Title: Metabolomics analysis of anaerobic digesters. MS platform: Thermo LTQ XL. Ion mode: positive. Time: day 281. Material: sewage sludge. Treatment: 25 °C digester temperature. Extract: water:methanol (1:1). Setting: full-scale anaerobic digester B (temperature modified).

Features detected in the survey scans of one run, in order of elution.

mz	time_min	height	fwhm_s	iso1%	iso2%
165.109	6.97	5.7e4	4	-	-
325.072	6.98	8.9e3	7	-	-
260.258	7.00	1.5e4	14	-	-
326.067	7.00	9.3e3	28	-	-
186.221	7.01	7.2e4	10	14	-
230.242	7.01	3.5e4	6	27	-
247.209	7.01	1.8e4	20	-	-
230.236	7.01	1.6e4	8	-	-
230.349	7.01	8.5e3	9	-	-
258.279	7.03	3.9e4	15	23	-
104.992	7.03	8.5e3	7	-	-
82.052	7.03	8.3e3	16	-	-
60.044	7.04	3.6e5	4	-	-
216.232	7.04	8.3e3	12	-	-
232.190	7.04	8.2e3	16	-	-
515.353	7.04	8.0e3	10	-	-
244.227	7.06	1.2e4	16	-	-
321.151	7.07	1.2e4	22	-	-
288.117	7.07	1.2e4	11	-	-
562.342	7.07	1.1e4	13	-	-
117.113	7.07	9.7e3	14	-	-
268.097	7.09	2.5e4	13	-	-
302.268	7.09	2.5e4	11	-	-
274.237	7.09	1.7e4	38	-	-
303.308	7.09	1.3e4	13	-	-
286.119	7.09	1.3e4	10	-	-
580.353	7.09	1.2e4	18	-	-
526.430	7.09	1.1e4	30	-	-
624.378	7.09	8.1e3	13	-	-
316.196	7.10	1.4e4	11	-	-
146.094	7.12	1.1e4	14	-	-
334.274	7.12	9.4e3	9	-	-
303.141	7.12	7.9e3	13	-	-
334.294	7.13	3.9e4	11	-	-
608.384	7.13	3.7e4	14	34	-
629.313	7.13	1.3e4	13	-	-
459.351	7.13	1.1e4	25	-	-
96.921	7.13	9.9e3	20	-	-
164.106	7.15	1.9e4	17	-	-
202.216	7.15	1.8e4	9	-	-
60.044	7.16	3.9e5	6	-	-
289.256	7.16	1.5e4	19	-	-
188.200	7.16	1.2e4	11	-	-
104.992	7.16	1.0e4	8	-	-
111.066	7.16	8.5e3	25	-	-
165.109	7.18	5.4e4	22	-	-
230.242	7.18	2.2e4	6	-	-
192.141	7.18	1.8e4	43	-	-
59.059	7.19	1.6e4	9	-	-
289.284	7.19	1.0e4	8	-	-
130.158	7.21	1.9e5	24	-	-
288.253	7.21	8.9e4	26	-	-
325.191	7.21	1.3e4	7	-	-
455.347	7.21	9.0e3	34	-	-
287.116	7.22	6.1e4	32	-	-
391.284	7.22	1.0e4	60	-	-
69.044	7.22	8.8e3	12	-	-
114.091	7.24	1.7e4	11	-	-
204.141	7.24	1.0e4	8	-	-
337.126	7.24	1.0e4	40	-	-
452.393	7.24	9.9e3	14	-	-
376.226	7.24	9.0e3	21	-	-
297.126	7.24	8.6e3	23	-	-
131.162	7.25	1.4e4	21	-	-
463.302	7.25	8.8e3	29	-	-
79.989	7.27	3.3e5	25	-	-
178.125	7.27	8.2e3	13	-	-
346.331	7.28	1.8e4	15	-	-
298.185	7.30	4.2e4	26	-	-
207.159	7.30	1.1e4	20	-	-
166.113	7.30	9.6e3	13	-	-
319.115	7.31	5.0e4	21	15	-
81.987	7.31	1.8e4	16	-	-
118.086	7.31	1.5e4	13	-	-
114.892	7.31	9.1e3	18	-	-
60.044	7.33	3.5e5	4	-	-
96.921	7.33	9.4e3	7	-	-
329.149	7.36	1.6e4	11	-	-
228.232	7.36	1.5e4	21	-	-
60.044	7.39	3.7e5	7	-	-
717.466	7.39	3.3e5	18	37	7
340.259	7.39	5.4e4	12	52	-
361.229	7.39	3.2e4	11	64	-
652.411	7.39	2.5e4	12	-	-
698.986	7.39	1.7e4	5	-	-
286.119	7.39	1.5e4	9	-	-
755.431	7.39	1.5e4	22	-	-
673.340	7.39	1.4e4	14	-	-
66.149	7.39	9.7e3	56	-	-
165.109	7.40	7.1e4	6	-	-
378.238	7.40	1.3e4	41	-	-
590.424	7.40	9.5e3	25	-	-
754.439	7.42	1.9e4	9	-	-
244.226	7.42	1.3e4	15	-	-
164.106	7.43	2.4e4	16	-	-
698.484	7.43	2.2e4	12	-	-
399.358	7.43	2.0e4	13	-	-
326.066	7.43	1.1e4	18	-	-
194.665	7.43	8.3e3	26	-	-
265.154	7.44	2.2e4	10	-	-
